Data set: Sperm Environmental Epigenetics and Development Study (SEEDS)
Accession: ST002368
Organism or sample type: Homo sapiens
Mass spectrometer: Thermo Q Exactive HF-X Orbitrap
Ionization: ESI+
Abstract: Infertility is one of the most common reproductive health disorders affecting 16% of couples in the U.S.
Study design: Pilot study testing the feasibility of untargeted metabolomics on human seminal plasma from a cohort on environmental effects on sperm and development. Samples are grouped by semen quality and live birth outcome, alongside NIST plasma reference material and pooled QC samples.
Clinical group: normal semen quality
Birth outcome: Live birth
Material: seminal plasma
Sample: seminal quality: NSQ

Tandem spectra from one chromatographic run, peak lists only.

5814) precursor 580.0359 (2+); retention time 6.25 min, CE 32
187.1443: 999 | 110.0713: 618 | 701.9988: 403 | 86.0964: 365 | 129.1028: 344 | 84.0803: 259 | 702.3306: 256 | 84.0445: 253 | 101.0718: 221 | 215.1408: 200

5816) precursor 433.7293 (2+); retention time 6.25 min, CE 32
433.7259: 999 | 84.0810: 662 | 86.0964: 403 | 129.1038: 368 | 110.0717: 292 | 424.7214: 247 | 201.1240: 214 | 106.2771: 200 | 175.6515: 196 | 149.8127: 183

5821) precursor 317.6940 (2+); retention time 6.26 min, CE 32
110.0717: 999 | 317.6932: 757 | 308.6873: 490 | 84.0813: 479 | 299.1917: 352 | 156.0784: 336 | 284.1718: 317 | 299.6829: 298 | 309.1923: 215 | 266.1610: 213

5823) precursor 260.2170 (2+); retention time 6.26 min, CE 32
251.7037: 999 | 260.2201: 318 | 85.0287: 309 | 252.2057: 283 | 112.1120: 271 | 391.2950: 253 | 84.0810: 235 | 58.0653: 182 | 227.9349: 161 | 214.1681: 141

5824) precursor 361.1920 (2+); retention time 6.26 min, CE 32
225.0990: 999 | 110.0714: 970 | 352.1944: 901 | 84.0448: 704 | 60.0448: 686 | 130.0497: 625 | 315.1968: 623 | 147.0758: 554 | 343.1807: 554 | 371.1677: 419

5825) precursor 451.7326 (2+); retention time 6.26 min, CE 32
186.1240: 999 | 86.0965: 944 | 72.0809: 573 | 110.0713: 389 | 689.3479: 355 | 475.2493: 339 | 214.1182: 290 | 169.0985: 211 | 590.2829: 187 | 141.1019: 166

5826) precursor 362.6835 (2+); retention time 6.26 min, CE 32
86.0964: 999 | 611.2764: 321 | 498.1959: 169 | 335.0677: 157 | 554.2506: 96 | 370.1319: 93 | 612.2730: 90 | 171.1131: 83 | 352.1193: 64 | 176.0153: 63

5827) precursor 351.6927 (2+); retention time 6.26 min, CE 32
86.0965: 999 | 84.0443: 642 | 132.1016: 309 | 101.0713: 223 | 197.1288: 171 | 171.1128: 164 | 110.0712: 145 | 243.1310: 144 | 213.1120: 105 | 129.0658: 102

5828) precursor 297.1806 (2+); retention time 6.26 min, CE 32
299.0615: 999 | 281.0515: 214 | 283.0303: 191 | 226.6498: 151 | 265.0199: 73 | 300.0638: 59 | 235.6549: 54 | 87.0554: 49 | 258.6537: 43 | 297.1818: 40

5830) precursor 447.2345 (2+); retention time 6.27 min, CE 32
447.2330: 999 | 438.2299: 649 | 84.0807: 451 | 110.0710: 399 | 129.1019: 349 | 216.8802: 191 | 438.7290: 162 | 175.6470: 120 | 86.0973: 113

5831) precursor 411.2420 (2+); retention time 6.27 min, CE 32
411.2423: 999 | 84.0810: 485 | 129.1017: 279 | 110.0712: 198 | 462.2906: 163 | 130.0868: 93 | 147.1126: 86 | 402.7256: 84 | 84.0443: 77 | 444.2848: 72

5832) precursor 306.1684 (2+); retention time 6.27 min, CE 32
86.0964: 999 | 213.0978: 759 | 110.0714: 522 | 141.1022: 216 | 498.2462: 179 | 312.1667: 173 | 216.0492: 133 | 237.1348: 127 | 159.0911: 99 | 272.1764: 75

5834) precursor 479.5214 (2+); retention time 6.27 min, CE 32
110.0714: 999 | 84.0808: 991 | 129.1024: 752 | 201.1246: 702 | 543.7633: 620 | 473.5742: 427 | 86.0966: 375 | 544.2703: 356 | 156.0762: 319 | 187.1092: 265

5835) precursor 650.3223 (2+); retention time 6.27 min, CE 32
110.0716: 999 | 129.1021: 543 | 185.1658: 304 | 136.0765: 292 | 101.0715: 279 | 637.3266: 175 | 637.5690: 167 | 120.0816: 166 | 216.0983: 166 | 644.9878: 162

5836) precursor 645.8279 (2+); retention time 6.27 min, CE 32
129.1025: 999 | 856.4066: 957 | 571.2853: 834 | 571.6092: 832 | 856.9050: 735 | 110.0714: 678 | 101.0708: 268 | 571.9318: 262 | 242.1112: 253 | 857.3936: 223

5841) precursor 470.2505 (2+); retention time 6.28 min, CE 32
110.0715: 999 | 84.0445: 681 | 315.1955: 562 | 570.2150: 434 | 297.1848: 413 | 470.2492: 399 | 120.0809: 307 | 102.0551: 274 | 460.2799: 251 | 378.1394: 249

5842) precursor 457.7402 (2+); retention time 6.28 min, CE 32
120.0810: 999 | 129.1024: 424 | 84.0809: 413 | 84.0443: 342 | 70.0653: 338 | 110.0716: 212 | 101.0708: 130 | 102.0547: 111 | 566.3027: 104 | 235.1188: 96

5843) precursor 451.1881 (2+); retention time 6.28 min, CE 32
86.0965: 999 | 110.0713: 937 | 186.1236: 598 | 84.0810: 311 | 72.0812: 287 | 689.3548: 259 | 253.0929: 232 | 70.0658: 225 | 475.2398: 203 | 302.8201: 198

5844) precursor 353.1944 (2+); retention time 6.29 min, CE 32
209.1026: 999 | 110.0715: 881 | 84.0442: 606 | 315.1958: 600 | 147.0762: 452 | 130.0494: 430 | 616.3419: 410 | 355.1767: 394 | 101.0710: 346 | 442.2676: 345

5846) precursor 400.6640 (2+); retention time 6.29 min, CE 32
86.0965: 999 | 110.0714: 199 | 271.1027: 133 | 687.2330: 88 | 368.1194: 82 | 253.0918: 77 | 69.0701: 77 | 156.0773: 65 | 164.0820: 64 | 483.1508: 58

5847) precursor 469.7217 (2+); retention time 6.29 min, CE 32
120.0810: 999 | 84.0445: 681 | 110.0715: 643 | 129.1023: 559 | 84.0809: 474 | 315.1960: 383 | 70.0653: 327 | 297.1857: 309 | 570.2161: 290 | 102.0551: 285

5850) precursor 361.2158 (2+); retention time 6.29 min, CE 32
361.2164: 999 | 352.2108: 306 | 110.0714: 274 | 185.1032: 159 | 130.0656: 143 | 232.1403: 127 | 369.1998: 115 | 343.2075: 97 | 352.7101: 80 | 320.1394: 75

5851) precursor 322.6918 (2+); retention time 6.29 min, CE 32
110.0715: 999 | 314.1817: 943 | 305.1769: 896 | 313.6862: 779 | 156.0771: 748 | 275.1240: 697 | 304.6804: 524 | 322.6892: 399 | 218.8688: 329 | 294.1665: 324

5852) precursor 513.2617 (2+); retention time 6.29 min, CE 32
110.0714: 999 | 513.2623: 837 | 213.0981: 364 | 813.4260: 159 | 475.7458: 100 | 785.4312: 97 | 159.0928: 94 | 714.3572: 93 | 72.0809: 91 | 415.1934: 90

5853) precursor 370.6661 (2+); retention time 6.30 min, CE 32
84.0810: 999 | 88.0393: 915 | 370.6662: 779 | 84.0445: 707 | 110.0716: 469 | 314.1221: 413 | 237.0420: 360 | 70.0287: 355 | 255.0534: 307 | 353.1392: 301

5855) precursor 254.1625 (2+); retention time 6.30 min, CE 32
236.1523: 999 | 245.1574: 550 | 214.1573: 370 | 223.1629: 292 | 236.6546: 246 | 167.1180: 223 | 158.1139: 195 | 180.1077: 129 | 70.0653: 104 | 214.6602: 97

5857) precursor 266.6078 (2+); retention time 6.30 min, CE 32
121.0841: 999 | 118.0747: 871 | 120.0810: 807 | 117.0740: 633 | 116.0708: 560 | 119.0769: 349 | 122.0853: 309 | 244.0932: 304 | 237.9049: 297 | 251.9193: 120

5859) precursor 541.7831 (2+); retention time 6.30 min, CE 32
129.1025: 999 | 86.0966: 801 | 136.0759: 740 | 519.7872: 572 | 110.0716: 520 | 84.0809: 486 | 116.0708: 437 | 84.0446: 415 | 120.0812: 251 | 520.2861: 250

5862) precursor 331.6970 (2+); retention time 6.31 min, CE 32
312.1775: 999 | 175.1184: 513 | 156.5928: 503 | 331.6969: 435 | 110.0714: 376 | 70.0654: 375 | 313.1771: 331 | 322.6918: 259 | 322.1792: 243 | 315.1955: 223

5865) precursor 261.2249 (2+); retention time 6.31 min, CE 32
252.7116: 999 | 261.2261: 553 | 112.1121: 272 | 253.2133: 271 | 393.3114: 238 | 58.0655: 206 | 84.0809: 193 | 215.1783: 98 | 224.1839: 97 | 252.2055: 73

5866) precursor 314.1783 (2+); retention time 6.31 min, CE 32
296.1679: 999 | 275.1249: 658 | 296.6697: 347 | 282.1707: 341 | 305.1732: 306 | 110.0715: 286 | 314.1800: 235 | 300.0621: 217 | 86.0965: 162 | 305.6763: 132

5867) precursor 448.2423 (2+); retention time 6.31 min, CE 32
448.2420: 999 | 84.0809: 291 | 129.1024: 275 | 110.0715: 186 | 462.2964: 183 | 134.0449: 105 | 390.7286: 73 | 88.0397: 66 | 547.3107: 61 | 439.7312: 55

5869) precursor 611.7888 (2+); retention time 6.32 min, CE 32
611.7902: 999 | 110.0715: 355 | 156.0770: 325 | 298.1400: 145 | 798.3799: 107 | 86.0965: 106 | 326.1345: 94 | 669.3306: 84 | 498.7599: 84 | 201.1241: 83

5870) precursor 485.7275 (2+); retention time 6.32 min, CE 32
110.0715: 999 | 86.0967: 475 | 84.0444: 439 | 129.0662: 250 | 225.0977: 230 | 285.1208: 226 | 201.1226: 198 | 70.0651: 196 | 372.1476: 175 | 355.1241: 164

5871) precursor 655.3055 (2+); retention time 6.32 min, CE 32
655.3112: 999 | 110.0714: 613 | 129.1022: 202 | 136.0756: 185 | 646.3121: 116 | 185.1638: 105 | 298.1371: 97 | 101.0706: 78 | 646.8066: 75 | 102.0551: 65

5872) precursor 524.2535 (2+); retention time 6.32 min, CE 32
110.0716: 999 | 86.0965: 554 | 129.1023: 514 | 84.0805: 373 | 84.0447: 351 | 515.2402: 176 | 506.2815: 145 | 515.7443: 139 | 156.0767: 133 | 136.0766: 129

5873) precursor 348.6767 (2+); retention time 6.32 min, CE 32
110.0715: 999 | 397.1831: 848 | 159.0934: 703 | 86.0969: 594 | 84.0445: 569 | 70.0654: 530 | 213.0997: 489 | 187.0875: 483 | 136.0619: 386 | 112.0866: 368

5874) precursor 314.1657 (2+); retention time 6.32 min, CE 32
296.1681: 999 | 275.1244: 586 | 282.1702: 373 | 305.1731: 361 | 110.0713: 328 | 296.6687: 296 | 300.0601: 288 | 138.0660: 177 | 86.0967: 149 | 282.6728: 125

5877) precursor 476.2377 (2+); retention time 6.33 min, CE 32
110.0715: 999 | 476.2411: 579 | 70.0652: 539 | 84.0807: 529 | 86.0961: 527 | 84.0444: 449 | 129.1030: 408 | 120.0811: 364 | 136.0760: 358 | 102.0548: 199

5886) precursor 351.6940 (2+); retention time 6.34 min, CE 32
110.0712: 999 | 351.6916: 284 | 86.0964: 256 | 342.6899: 179 | 337.0878: 169 | 72.0814: 157 | 251.1508: 156 | 452.2241: 154 | 319.0779: 153 | 84.0445: 148

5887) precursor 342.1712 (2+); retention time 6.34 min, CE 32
201.1233: 999 | 156.0770: 905 | 86.0965: 679 | 110.0714: 627 | 455.2253: 309 | 213.0981: 267 | 397.1880: 220 | 159.0926: 204 | 84.0449: 140 | 112.0868: 112

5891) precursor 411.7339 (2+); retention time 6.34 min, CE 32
402.7285: 999 | 403.2307: 370 | 195.0874: 352 | 393.7235: 348 | 470.2378: 334 | 84.0812: 197 | 235.6217: 196 | 102.0549: 181 | 276.1534: 169 | 110.0714: 157

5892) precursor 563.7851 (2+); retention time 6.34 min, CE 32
110.0714: 999 | 563.7859: 945 | 213.0982: 402 | 914.4749: 145 | 526.2705: 102 | 886.4785: 97 | 159.0927: 88 | 203.1026: 86 | 815.4072: 82 | 516.2417: 78

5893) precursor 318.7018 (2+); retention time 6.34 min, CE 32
318.7020: 999 | 110.0714: 670 | 84.0807: 554 | 309.6971: 284 | 284.1728: 281 | 300.6908: 240 | 291.6855: 186 | 156.0764: 167 | 266.1616: 157 | 129.1028: 156

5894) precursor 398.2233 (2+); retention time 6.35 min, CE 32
70.0652: 999 | 243.6390: 665 | 389.2177: 406 | 213.1232: 376 | 292.1662: 347 | 195.1129: 271 | 181.1155: 192 | 110.0713: 117 | 244.1398: 111 | 201.1247: 91

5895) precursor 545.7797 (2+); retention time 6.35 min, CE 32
536.7748: 999 | 545.7804: 728 | 537.2747: 513 | 110.0714: 280 | 133.0612: 200 | 84.0443: 161 | 129.1018: 153 | 84.0808: 148 | 370.6762: 145 | 232.1407: 139

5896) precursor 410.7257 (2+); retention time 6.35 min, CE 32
470.2383: 999 | 410.7284: 927 | 195.0861: 914 | 110.0711: 655 | 235.6240: 631 | 84.0814: 601 | 129.1026: 543 | 276.1550: 539 | 70.0652: 408 | 315.1945: 370

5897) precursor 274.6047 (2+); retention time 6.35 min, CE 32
274.6045: 999 | 167.0343: 547 | 259.6007: 491 | 121.0285: 469 | 107.0495: 461 | 197.0447: 445 | 110.0722: 276 | 260.9000: 273 | 136.0761: 232 | 179.0340: 221

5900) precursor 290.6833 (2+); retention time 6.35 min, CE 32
218.8685: 999 | 125.9357: 955 | 74.0601: 582 | 479.3056: 469 | 220.8857: 333 | 461.3052: 322 | 110.0719: 210 | 190.8731: 170 | 50.3503: 169 | 154.4755: 165

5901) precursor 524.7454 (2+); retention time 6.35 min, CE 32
110.0716: 999 | 136.0752: 273 | 84.0444: 214 | 86.0965: 207 | 209.1388: 199 | 156.0769: 164 | 129.1024: 149 | 506.3003: 147 | 182.0813: 128 | 84.0806: 115

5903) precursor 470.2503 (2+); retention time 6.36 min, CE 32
110.0714: 999 | 460.2811: 222 | 147.0765: 165 | 130.0493: 143 | 209.1399: 120 | 84.0444: 101 | 86.0965: 92 | 461.2538: 79 | 462.2473: 76 | 638.3485: 71

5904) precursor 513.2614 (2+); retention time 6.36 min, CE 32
110.0714: 999 | 513.2625: 856 | 213.0981: 301 | 813.4249: 145 | 72.0808: 125 | 84.0446: 124 | 86.0964: 119 | 136.0757: 112 | 504.2588: 105 | 714.3614: 103

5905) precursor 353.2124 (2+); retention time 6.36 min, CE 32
110.0707: 999 | 315.1944: 371 | 344.2069: 272 | 84.0437: 242 | 215.7493: 215 | 129.1011: 211 | 302.7997: 211 | 70.0652: 210 | 84.0803: 201 | 74.2796: 184

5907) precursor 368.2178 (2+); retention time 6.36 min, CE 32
368.2194: 999 | 110.0715: 371 | 74.0602: 244 | 359.2106: 207 | 84.0808: 195 | 120.0663: 190 | 129.1026: 140 | 315.1941: 125 | 442.2719: 102 | 102.0547: 80

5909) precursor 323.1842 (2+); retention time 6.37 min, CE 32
305.1735: 999 | 110.0713: 919 | 314.1787: 687 | 156.0769: 583 | 275.1248: 354 | 305.6746: 307 | 314.6793: 242 | 296.1685: 195 | 323.1859: 167 | 276.1273: 105

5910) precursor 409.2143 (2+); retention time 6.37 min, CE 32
70.0653: 999 | 409.2141: 980 | 360.6880: 563 | 623.3168: 478 | 126.0551: 371 | 98.0602: 265 | 526.2651: 218 | 312.1617: 175 | 720.3724: 162 | 429.2108: 150

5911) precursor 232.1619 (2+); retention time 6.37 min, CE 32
85.0286: 999 | 183.9125: 908 | 223.1574: 903 | 188.1179: 891 | 214.1524: 812 | 174.1213: 591 | 84.0809: 566 | 217.9515: 498 | 201.1609: 402 | 143.0704: 400

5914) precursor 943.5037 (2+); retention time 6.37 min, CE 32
943.4956: 999 | 974.5044: 73 | 1073.5739: 46 | 185.1649: 45 | 903.4630: 30 | 1315.7021: 29 | 1186.6666: 29 | 1545.7543: 28 | 231.0978: 26 | 934.9869: 23

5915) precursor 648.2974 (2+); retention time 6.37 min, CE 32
648.3032: 999 | 110.0714: 765 | 201.1236: 453 | 782.7358: 288 | 101.0712: 274 | 129.1024: 272 | 782.4002: 243 | 776.7278: 199 | 185.1648: 173 | 776.3969: 161

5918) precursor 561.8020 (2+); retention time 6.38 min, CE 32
110.0716: 999 | 86.0964: 821 | 129.1028: 734 | 84.0807: 541 | 84.0446: 444 | 101.0706: 293 | 185.1663: 291 | 561.8013: 265 | 201.1228: 217 | 672.3375: 179

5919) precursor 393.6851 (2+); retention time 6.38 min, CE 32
84.0443: 999 | 197.1274: 943 | 110.0712: 940 | 86.0964: 734 | 70.0652: 706 | 130.0487: 643 | 130.0673: 591 | 147.0775: 480 | 271.0048: 404 | 283.4566: 320

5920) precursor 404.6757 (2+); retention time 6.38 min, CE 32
292.6193: 999 | 70.0653: 438 | 197.1289: 425 | 110.0711: 380 | 293.1196: 269 | 487.1797: 258 | 129.1026: 244 | 567.7665: 238 | 86.0962: 223 | 65.2646: 203

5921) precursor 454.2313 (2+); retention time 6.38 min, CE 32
110.0717: 999 | 454.2371: 942 | 84.0445: 340 | 86.0969: 253 | 84.0811: 175 | 129.1030: 164 | 445.2294: 150 | 302.7972: 134 | 208.8822: 120 | 350.9624: 109

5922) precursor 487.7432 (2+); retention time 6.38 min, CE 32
86.0966: 999 | 72.0809: 942 | 187.1084: 873 | 201.1243: 665 | 110.0713: 625 | 84.0445: 623 | 129.1021: 512 | 760.3875: 497 | 487.7418: 432 | 84.0810: 383

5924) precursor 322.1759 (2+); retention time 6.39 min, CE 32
275.1250: 999 | 156.0766: 953 | 110.0714: 940 | 315.1966: 336 | 313.1723: 270 | 293.1364: 258 | 322.1803: 233 | 304.1653: 191 | 333.2076: 127 | 276.1298: 127

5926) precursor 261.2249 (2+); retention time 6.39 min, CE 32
252.7117: 999 | 253.2136: 323 | 112.1118: 278 | 393.3110: 251 | 84.0809: 241 | 58.0655: 192 | 224.1834: 140 | 85.0286: 140 | 252.2056: 112 | 464.3895: 79

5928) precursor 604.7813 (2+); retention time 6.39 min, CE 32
604.7823: 999 | 156.0769: 324 | 110.0714: 293 | 298.1395: 135 | 669.3317: 124 | 784.3607: 108 | 335.1696: 87 | 326.1343: 82 | 187.1080: 81 | 491.7514: 76

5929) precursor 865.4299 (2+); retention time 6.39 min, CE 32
865.4216: 999 | 931.4406: 117 | 230.1138: 112 | 119.0816: 110 | 345.1397: 88 | 284.1371: 81 | 245.0766: 81 | 856.9172: 73 | 1030.5099: 72 | 136.0757: 61

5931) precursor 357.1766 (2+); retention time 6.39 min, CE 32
201.1234: 999 | 86.0965: 449 | 110.0714: 385 | 285.1194: 260 | 485.2364: 232 | 225.0984: 177 | 372.1509: 175 | 229.1187: 122 | 183.1133: 96 | 141.1021: 91

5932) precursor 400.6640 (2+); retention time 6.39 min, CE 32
86.0964: 999 | 110.0714: 372 | 253.0928: 129 | 687.2376: 107 | 368.1205: 99 | 483.1458: 93 | 69.0700: 86 | 400.6632: 60 | 159.0921: 43 | 271.1042: 42

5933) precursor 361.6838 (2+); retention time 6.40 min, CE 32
110.0711: 999 | 225.0995: 819 | 315.1990: 750 | 343.6700: 706 | 84.0447: 548 | 60.0449: 505 | 352.6815: 474 | 102.0553: 457 | 297.1888: 427 | 354.1438: 375

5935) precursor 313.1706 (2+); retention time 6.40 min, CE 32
299.0612: 999 | 281.0503: 255 | 275.1255: 204 | 91.0544: 194 | 313.1718: 162 | 295.1564: 129 | 149.0239: 119 | 283.0278: 93 | 304.1652: 69 | 110.0708: 61

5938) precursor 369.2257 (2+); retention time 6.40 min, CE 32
369.2274: 999 | 74.0602: 221 | 84.0809: 198 | 110.0716: 193 | 120.0659: 168 | 360.2198: 111 | 462.2968: 93 | 102.0551: 77 | 444.2842: 77 | 318.7024: 66

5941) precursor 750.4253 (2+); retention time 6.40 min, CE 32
129.1024: 999 | 741.9147: 613 | 110.0715: 346 | 741.4202: 327 | 216.0978: 300 | 742.3942: 242 | 214.1553: 220 | 197.1281: 209 | 196.1444: 201 | 147.0766: 189

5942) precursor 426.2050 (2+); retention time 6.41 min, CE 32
110.0715: 999 | 483.1859: 464 | 84.0449: 450 | 315.1953: 423 | 297.1849: 276 | 416.7379: 233 | 333.2053: 201 | 399.1976: 183 | 102.0551: 159 | 378.1418: 155

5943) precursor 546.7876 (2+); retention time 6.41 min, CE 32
546.7870: 999 | 232.1406: 133 | 110.0716: 131 | 84.0445: 103 | 462.2959: 99 | 133.0609: 96 | 120.0806: 80 | 480.7610: 65 | 101.0711: 58 | 88.0392: 58

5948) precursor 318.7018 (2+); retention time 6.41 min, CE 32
318.7021: 999 | 110.0715: 718 | 84.0813: 522 | 202.8715: 271 | 218.8691: 253 | 220.8837: 236 | 284.1748: 214 | 300.6844: 172 | 309.6964: 160 | 304.9407: 157

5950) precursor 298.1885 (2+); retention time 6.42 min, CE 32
300.0627: 999 | 227.6569: 630 | 87.0554: 357 | 481.3269: 315 | 218.6518: 247 | 241.6543: 223 | 284.0290: 213 | 236.6621: 192 | 210.1389: 191 | 219.1461: 184

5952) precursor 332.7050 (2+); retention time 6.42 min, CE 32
332.7052: 999 | 323.6999: 457 | 110.0715: 250 | 175.1194: 223 | 156.5928: 187 | 314.6948: 179 | 312.1779: 135 | 324.2010: 131 | 315.1962: 88 | 112.0876: 69

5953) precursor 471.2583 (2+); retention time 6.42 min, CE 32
471.2588: 999 | 110.0715: 805 | 462.2958: 496 | 147.0766: 290 | 130.0502: 278 | 84.0445: 245 | 120.0810: 172 | 640.3709: 135 | 101.0711: 123 | 452.2253: 123

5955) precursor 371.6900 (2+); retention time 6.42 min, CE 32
225.0984: 999 | 110.0719: 357 | 72.0808: 331 | 208.0720: 242 | 285.1217: 205 | 197.1031: 185 | 166.0629: 137 | 167.0925: 132 | 152.0824: 119 | 129.1014: 111

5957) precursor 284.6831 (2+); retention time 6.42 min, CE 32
188.0685: 999 | 60.0447: 220 | 138.0529: 198 | 463.3163: 128 | 481.3266: 93 | 275.6777: 63 | 110.0713: 62 | 436.3108: 59 | 418.2990: 36 | 156.0760: 35

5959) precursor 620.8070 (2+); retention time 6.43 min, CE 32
620.8082: 999 | 110.0715: 978 | 213.0983: 473 | 1028.5229: 164 | 159.0921: 116 | 583.2921: 105 | 612.2979: 94 | 929.4495: 87 | 1000.5226: 86 | 130.0665: 72

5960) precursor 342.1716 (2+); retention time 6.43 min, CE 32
201.1235: 999 | 156.0770: 913 | 86.0965: 468 | 110.0714: 416 | 455.2249: 260 | 183.1132: 114 | 141.1022: 108 | 229.1186: 96 | 269.1612: 92 | 156.1022: 85

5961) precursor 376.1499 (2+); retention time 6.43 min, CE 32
110.0716: 999 | 273.6223: 473 | 376.1453: 446 | 216.1080: 420 | 84.0811: 413 | 302.6243: 319 | 288.6235: 206 | 422.4231: 184 | 213.0997: 183 | 302.7631: 180

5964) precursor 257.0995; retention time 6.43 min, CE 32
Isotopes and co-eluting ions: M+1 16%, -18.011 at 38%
242.9298: 999 | 84.9595: 209 | 224.9184: 202 | 216.9130: 186 | 182.9085: 136 | 186.9398: 117 | 162.8980: 92 | 200.9185: 91 | 234.9255: 89 | 214.9344: 86

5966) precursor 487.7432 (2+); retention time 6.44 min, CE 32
187.1080: 999 | 72.0809: 726 | 760.3832: 445 | 215.1035: 438 | 201.1230: 352 | 532.2784: 349 | 661.3160: 273 | 110.0717: 257 | 84.0450: 199 | 70.0653: 191

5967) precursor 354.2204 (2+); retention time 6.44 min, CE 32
354.2239: 999 | 110.0717: 365 | 84.0808: 341 | 129.1025: 138 | 444.2886: 122 | 90.0548: 118 | 345.2119: 101 | 426.2717: 92 | 201.1252: 86 | 156.0763: 82

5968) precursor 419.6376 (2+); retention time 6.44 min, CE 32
110.0715: 999 | 74.0600: 629 | 86.0963: 579 | 402.1536: 452 | 128.0704: 437 | 84.0810: 350 | 410.7412: 346 | 120.0658: 320 | 410.2370: 288 | 129.1022: 271

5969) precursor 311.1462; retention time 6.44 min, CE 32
198.0371: 999 | 180.0264: 826 | 225.0446: 366 | 154.0840: 365 | 208.8830: 264 | 110.0722: 252 | 284.8804: 215 | 72.9362: 168 | 297.8824: 166 | 146.9752: 163

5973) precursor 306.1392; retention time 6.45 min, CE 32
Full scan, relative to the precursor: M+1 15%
253.1210: 999 | 206.1189: 195 | 298.1271: 167 | 197.1131: 156 | 289.1141: 144 | 262.1346: 133 | 86.0960: 95 | 219.8695: 67 | 216.0497: 63 | 231.1079: 59

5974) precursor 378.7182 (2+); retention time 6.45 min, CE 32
156.0772: 999 | 110.0716: 678 | 378.7201: 597 | 86.0965: 423 | 369.7110: 382 | 251.1494: 379 | 315.1963: 364 | 406.2163: 287 | 333.2100: 195 | 166.0633: 175

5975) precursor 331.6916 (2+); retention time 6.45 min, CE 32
72.0809: 999 | 110.0716: 490 | 213.0974: 370 | 312.1673: 304 | 315.1938: 238 | 308.6908: 230 | 237.1358: 215 | 313.6787: 193 | 442.2708: 183 | 322.6887: 171

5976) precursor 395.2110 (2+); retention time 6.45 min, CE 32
395.2112: 999 | 110.0718: 635 | 156.0777: 235 | 386.2050: 102 | 372.2003: 80 | 462.2980: 74 | 129.1022: 61 | 444.2832: 61 | 300.1348: 59 | 130.8534: 58

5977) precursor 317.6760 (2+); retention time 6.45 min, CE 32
249.0982: 999 | 110.0715: 898 | 267.1086: 872 | 315.1945: 668 | 221.1020: 621 | 297.1844: 610 | 156.0766: 524 | 290.6614: 490 | 299.6667: 420 | 84.0445: 326

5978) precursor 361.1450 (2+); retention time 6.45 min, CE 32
361.1428: 999 | 110.0711: 431 | 303.6318: 307 | 86.0962: 237 | 201.1231: 88 | 304.1382: 82 | 449.1766: 71 | 156.0772: 71 | 338.1421: 61 | 250.1144: 61

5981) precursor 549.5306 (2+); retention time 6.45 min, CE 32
549.5320: 999 | 86.0965: 797 | 129.1022: 680 | 84.0810: 615 | 110.0716: 584 | 84.0446: 361 | 185.1653: 339 | 516.2811: 322 | 582.7764: 311 | 133.0610: 310

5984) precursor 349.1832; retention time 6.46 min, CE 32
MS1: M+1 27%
349.1833: 999 | 349.3829: 7 | 348.9839: 7

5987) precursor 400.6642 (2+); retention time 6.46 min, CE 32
86.0964: 999 | 110.0713: 533 | 253.0931: 173 | 687.2401: 112 | 483.1443: 95 | 368.1218: 75 | 626.1315: 67 | 216.9350: 66 | 188.0681: 66 | 100.9442: 66

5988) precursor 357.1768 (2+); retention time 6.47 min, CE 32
201.1250: 999 | 110.0714: 958 | 86.0964: 602 | 485.2309: 302 | 130.0848: 289 | 225.0998: 281 | 129.1005: 224 | 139.5691: 222 | 58.8299: 213
